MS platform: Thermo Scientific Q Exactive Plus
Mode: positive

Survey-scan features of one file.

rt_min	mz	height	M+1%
12.67	99.512	2.7e6	-
12.67	110.522	2.6e6	-
12.67	141.959	2.3e6	-
12.67	99.014	1.7e6	-
12.67	97.515	1.6e6	-
12.67	111.968	7.3e5	-
12.67	131.974	5.9e5	-
12.67	286.274	4.5e5	-
12.67	720.356	4.0e5	99
12.67	660.490	3.9e5	36
12.67	117.960	3.8e5	-
12.68	112.018	3.1e6	-
12.68	490.171	2.3e6	-
12.68	473.145	1.6e6	-
12.68	705.680	4.3e5	106
12.69	300.290	3.3e6	-
12.69	599.437	1.0e6	38
12.69	630.443	6.1e5	36
12.69	482.332	6.0e5	-
12.69	435.347	4.2e5	-
12.71	961.450	4.7e5	-
12.72	397.201	2.5e6	24
12.72	295.118	1.8e6	-
12.72	244.075	1.6e6	40
12.72	264.588	1.1e6	33
12.72	511.348	9.0e5	36
12.72	335.058	8.4e5	-
12.72	621.419	6.6e5	-
12.72	254.585	6.1e5	-
12.72	256.227	5.9e5	-
12.72	917.426	5.2e5	95
12.72	257.580	5.0e5	-
12.72	867.371	4.6e5	51
12.72	237.067	4.6e5	-
12.72	939.438	4.5e5	121
12.72	147.065	4.4e5	-
12.72	119.088	4.4e5	-
12.72	533.330	4.1e5	-
12.72	522.356	4.0e5	-
12.72	321.206	4.0e5	-
12.73	429.118	3.3e6	21
12.73	446.145	2.6e6	28
12.73	460.270	2.4e6	30
12.73	515.136	2.2e6	33
12.73	94.048	2.1e6	-
12.73	92.037	2.1e6	9
12.73	107.086	1.9e6	-
12.73	91.054	1.8e6	-
12.73	84.081	1.7e6	-
12.73	165.076	1.6e6	-
12.73	262.536	1.2e6	-
12.73	458.254	1.1e6	-
12.73	256.583	1.0e6	27
12.73	453.168	1.0e6	-
12.73	94.046	8.5e5	-
12.73	329.215	8.5e5	-
12.73	873.399	8.2e5	103
12.73	272.295	8.1e5	-
12.73	446.254	8.0e5	-
12.73	236.069	7.7e5	-
12.73	283.049	7.5e5	-
12.73	895.412	6.5e5	95
12.73	902.402	6.1e5	-
12.73	556.370	6.1e5	-
12.73	672.483	5.8e5	-
12.73	500.343	5.6e5	-
12.73	544.369	5.5e5	-
12.73	542.354	5.2e5	-
12.73	105.070	4.8e5	-
12.73	103.801	4.6e5	-
12.73	865.303	4.1e5	-
12.73	118.065	3.9e5	-
12.73	165.091	3.8e5	-
12.75	258.280	2.5e6	22
12.75	279.232	1.9e6	-
12.75	297.243	1.7e6	-
12.75	315.253	1.7e6	22
12.75	119.083	1.2e6	-
12.75	851.887	7.5e5	-
12.75	107.517	5.5e5	-
12.75	528.296	5.0e5	42
12.75	456.317	4.8e5	-
12.76	829.373	9.8e5	91
12.76	807.360	9.6e5	96
12.76	109.522	9.2e5	-
12.76	156.991	8.1e5	-
12.76	183.081	5.1e5	-
12.76	451.100	4.9e5	-
12.77	417.337	2.3e6	-
12.77	440.286	1.4e6	19
12.77	399.326	9.1e5	-
12.77	763.333	8.3e5	65
12.77	785.346	8.2e5	83
12.77	111.522	7.6e5	-
12.77	468.280	7.6e5	-
12.77	113.017	5.2e5	-
12.77	130.522	4.2e5	-
12.78	741.320	6.8e5	83
12.78	674.469	4.0e5	-
12.78	654.453	3.9e5	87
12.80	332.316	7.4e5	-
12.80	719.307	6.7e5	70
12.80	760.188	6.7e5	-
12.80	466.353	5.5e5	-
12.80	409.343	4.5e5	-
12.80	288.254	4.2e5	-
12.80	431.316	4.0e5	-
12.81	112.018	3.3e6	-
12.81	288.290	1.5e6	17
12.81	610.427	4.7e5	61
12.81	716.510	4.2e5	-
12.82	110.522	2.6e6	-
12.82	139.988	2.6e6	-
12.82	109.023	2.0e6	-
12.82	286.311	1.2e6	17
12.82	141.984	9.3e5	-
12.82	566.401	5.6e5	53
12.82	588.414	4.4e5	65
12.84	108.518	6.1e5	-
12.84	787.187	5.5e5	-
12.84	804.214	5.3e5	-
12.85	163.991	1.3e6	-
12.85	329.215	1.1e6	21
12.85	98.014	8.5e5	-
12.85	551.359	5.1e5	-
12.86	542.390	2.4e6	29
12.86	851.397	1.7e6	55
12.86	846.442	1.5e6	48
12.86	500.361	7.9e5	55
12.86	522.374	5.9e5	82
12.86	299.149	5.6e5	-
12.86	120.026	5.0e5	-
12.86	112.967	4.0e5	-
12.86	525.363	3.9e5	-
12.87	454.301	2.9e6	22
12.87	614.448	9.9e5	31
12.87	478.348	7.8e5	55
12.87	358.278	7.0e5	-
12.87	456.335	6.4e5	43
12.87	374.363	4.6e5	-
12.87	328.916	4.1e5	-
12.89	138.995	1.0e6	-
12.89	223.989	8.4e5	-
12.89	152.995	6.3e5	-
12.89	440.277	4.0e5	-
12.90	244.228	3.4e6	15
12.90	97.969	7.4e5	-
12.90	415.321	6.8e5	-
12.90	526.358	5.8e5	41
12.90	434.322	4.8e5	49
12.91	159.969	9.6e5	-
12.93	227.201	1.9e6	-
12.94	573.390	4.3e5	49
12.95	385.343	2.1e6	-
12.95	200.996	1.2e6	-
12.95	329.215	1.0e6	-
12.95	193.175	7.6e5	-
12.95	551.377	4.1e5	-
12.97	144.982	3.1e6	-
12.97	688.484	6.5e5	38
12.97	272.295	3.9e5	-
12.97	718.531	3.9e5	33
12.98	374.363	1.2e6	25
12.98	90.507	7.0e5	-
12.98	352.557	6.7e5	-
12.98	110.018	6.4e5	-
12.98	551.359	5.9e5	-
12.98	328.358	5.2e5	-
12.98	529.364	4.8e5	56
12.98	346.332	4.2e5	-
12.98	440.277	4.2e5	-
12.99	339.269	3.2e6	27
12.99	488.246	3.1e6	28
12.99	609.160	2.9e6	33
12.99	447.219	6.3e5	-
12.99	507.351	5.2e5	59
12.99	679.460	4.6e5	41
13.01	657.479	9.2e5	32
13.01	247.130	7.6e5	39
13.01	382.088	7.3e5	-
13.01	540.374	6.1e5	27
13.01	1170.011	5.8e5	-
13.01	485.338	4.8e5	74
13.01	600.396	4.6e5	25
13.01	614.411	4.5e5	-
13.01	586.011	4.4e5	-
13.01	463.325	4.3e5	-
13.01	683.475	4.1e5	-
13.02	419.352	3.3e6	31
13.02	401.342	2.1e6	28
13.02	110.522	2.0e6	-
13.02	383.331	1.6e6	29
13.02	302.306	9.6e5	20
13.02	569.390	6.0e5	32
13.02	207.018	5.0e5	-
13.03	416.356	1.6e6	23
13.03	286.311	6.8e5	15
13.03	526.322	6.4e5	21
13.03	390.337	4.8e5	-
13.05	1083.938	1.4e6	67
13.05	1105.920	8.7e5	67
13.05	533.467	4.1e5	-
13.06	112.018	3.0e6	-
13.06	498.327	1.4e6	25
13.06	330.264	5.7e5	-
13.06	595.422	5.4e5	64
13.06	617.435	4.3e5	76
13.07	99.512	2.4e6	-
13.07	205.017	1.2e6	-
13.08	356.353	2.4e6	22
13.08	411.358	1.8e6	23
13.08	299.258	1.3e6	-
13.08	281.248	1.0e6	-
13.08	997.865	6.3e5	-
13.08	573.408	6.2e5	60
13.08	400.379	5.5e5	-
13.08	1019.847	5.0e5	-
13.08	339.251	4.8e5	-
13.08	317.269	4.3e5	-
13.10	366.285	1.6e6	-
13.10	454.338	8.6e5	-
13.10	355.263	8.0e5	-
13.10	551.395	7.3e5	62
13.10	322.259	5.4e5	-
13.10	498.364	5.1e5	-
13.10	199.169	5.0e5	-
13.11	110.522	1.8e6	-
13.11	410.311	1.2e6	-
13.11	529.382	6.9e5	61
13.14	507.369	8.4e5	46
13.14	485.356	7.9e5	49
13.15	354.285	3.7e6	18
13.15	417.296	1.2e6	-
13.15	672.490	8.2e5	41
13.15	399.358	5.8e5	-
13.16	512.343	2.4e6	30
13.16	600.432	1.8e6	33
13.16	394.278	1.2e6	32
13.16	463.343	7.3e5	58
13.18	325.238	5.3e5	-
13.19	110.522	1.5e6	-
13.19	584.401	6.8e5	35
13.19	441.330	5.4e5	48
13.19	332.332	5.4e5	-
13.19	296.225	4.6e5	-
13.19	186.981	4.5e5	-
13.19	328.321	4.2e5	23
13.20	383.331	2.8e6	29
13.20	401.342	1.8e6	26
13.20	311.168	9.1e5	-
13.20	558.385	4.9e5	63
13.22	536.372	4.6e5	56
13.23	761.627	3.0e6	46
13.23	112.018	2.6e6	-
13.23	468.369	1.2e6	37
13.23	415.321	9.2e5	33
13.23	721.635	7.7e5	-
13.23	514.359	5.5e5	43
13.23	746.526	4.9e5	41
13.26	276.160	1.7e6	-
13.26	291.196	1.5e6	-
13.26	492.346	4.7e5	56
13.27	359.270	4.9e5	-
13.27	470.333	4.4e5	61
13.27	584.363	4.1e5	31
13.30	454.293	1.2e6	-
13.30	556.405	5.9e5	-
13.30	411.362	5.3e5	29
13.30	598.416	4.0e5	-
13.30	487.376	4.0e5	35
13.30	429.373	3.9e5	33
13.31	644.458	2.6e6	35
13.31	732.547	2.2e6	44
13.31	342.337	2.0e6	21
13.31	196.152	9.4e5	8
13.31	624.443	4.6e5	61
13.32	255.232	3.6e6	16
13.32	556.370	1.4e6	26
13.32	512.380	8.9e5	32
13.32	237.222	8.0e5	-
13.32	334.274	7.2e5	-
13.32	368.189	5.6e5	-
13.32	602.430	5.4e5	65
13.32	627.432	4.1e5	28
13.32	715.521	4.0e5	-
13.33	496.340	6.2e5	-
13.35	468.353	1.9e6	24
13.35	279.232	1.6e6	20
13.35	366.285	8.7e5	-
13.35	580.417	5.8e5	72
13.35	410.312	5.8e5	-
13.35	322.259	5.2e5	-
13.36	643.143	3.1e6	33
13.36	424.327	2.9e6	25
13.36	380.301	2.4e6	20
13.36	621.161	1.9e6	35
13.36	385.256	7.1e5	-
13.36	687.169	7.1e5	32
13.36	363.274	6.5e5	-
13.36	558.403	6.5e5	68
13.36	429.283	5.4e5	-
13.36	379.070	5.2e5	-
13.37	358.368	1.1e6	21
13.37	336.275	4.8e5	-
13.37	341.230	3.9e5	-
13.39	536.390	6.9e5	59
13.39	493.352	4.4e5	40
13.39	534.452	4.2e5	-
13.40	431.312	1.2e6	21
13.40	297.243	8.1e5	16
13.41	413.374	9.6e5	28
13.41	471.340	8.6e5	50
13.41	514.377	8.1e5	53
13.41	207.191	5.5e5	-
13.43	570.385	1.9e6	29
13.43	449.327	1.6e6	54
13.43	311.164	1.0e6	-
13.43	492.364	9.5e5	48
13.43	321.243	6.0e5	20
13.43	284.331	4.9e5	-
13.44	427.314	2.3e6	50
13.44	658.474	1.2e6	38
13.44	418.801	3.9e5	-
13.45	599.116	2.0e6	32
13.45	336.544	1.6e6	40
13.45	357.057	1.3e6	42
13.45	405.301	1.2e6	38
13.45	470.351	7.8e5	50
13.45	730.531	6.2e5	44
13.45	378.571	6.2e5	-
13.45	577.134	6.1e5	-
13.45	642.442	6.1e5	32
13.47	450.204	3.2e6	26
13.47	235.169	2.3e6	-
13.47	433.178	1.9e6	25
13.47	271.227	1.8e6	-
13.47	792.567	1.1e6	47
13.47	448.338	6.0e5	46
13.47	293.209	5.2e5	-
13.47	543.378	5.0e5	50
13.47	396.788	4.9e5	-
13.47	204.138	4.5e5	-
13.47	253.216	3.9e5	-
13.48	322.259	3.2e6	-
13.48	748.541	2.9e6	40
13.48	249.185	2.0e6	-
13.48	327.214	1.8e6	-
13.48	428.374	6.1e5	-
13.48	674.468	4.6e5	-
13.49	317.209	8.7e5	-
13.49	630.443	6.3e5	-
13.49	312.253	5.6e5	-
13.49	349.259	5.3e5	-
13.49	277.216	5.3e5	-
13.51	454.338	3.2e6	25
13.51	498.364	2.3e6	20
13.51	371.241	2.0e6	18
13.51	542.390	1.5e6	20
13.51	415.267	1.2e6	-
13.51	586.416	9.5e5	-
13.51	414.228	6.2e5	-
13.51	467.358	6.1e5	-
13.51	521.366	5.7e5	42
13.51	438.298	4.7e5	-
13.51	804.567	4.7e5	47
13.51	642.406	3.9e5	-
13.52	291.253	1.3e6	-
13.52	665.445	8.2e5	-
13.52	643.463	5.6e5	-
13.52	522.373	5.2e5	-
13.52	614.447	5.2e5	-
13.52	459.293	5.0e5	-
13.52	499.352	4.4e5	74
13.53	599.437	1.2e6	-
13.53	621.418	1.2e6	-
13.55	555.411	2.8e6	-
13.55	577.392	2.7e6	35
13.55	500.361	1.3e6	59
13.55	570.422	9.5e5	-
13.55	477.340	5.8e5	-
13.55	675.477	5.2e5	83
13.55	697.490	4.5e5	58
13.56	295.227	3.0e6	19
13.56	614.411	1.9e6	34
13.56	317.209	8.8e5	-
13.56	455.327	4.5e5	-
13.57	144.982	3.6e6	7
13.57	478.348	2.9e6	60
13.57	526.394	1.7e6	-
13.57	653.463	6.9e5	69
13.57	676.420	4.3e5	-
13.57	707.456	4.1e5	-
13.57	353.178	3.8e5	-
13.59	790.588	3.4e6	48
13.59	468.389	1.9e6	-
13.59	281.248	1.9e6	20
13.59	89.058	1.5e6	-
13.59	269.209	1.1e6	-
13.59	609.437	9.5e5	78
13.59	247.227	9.3e5	-
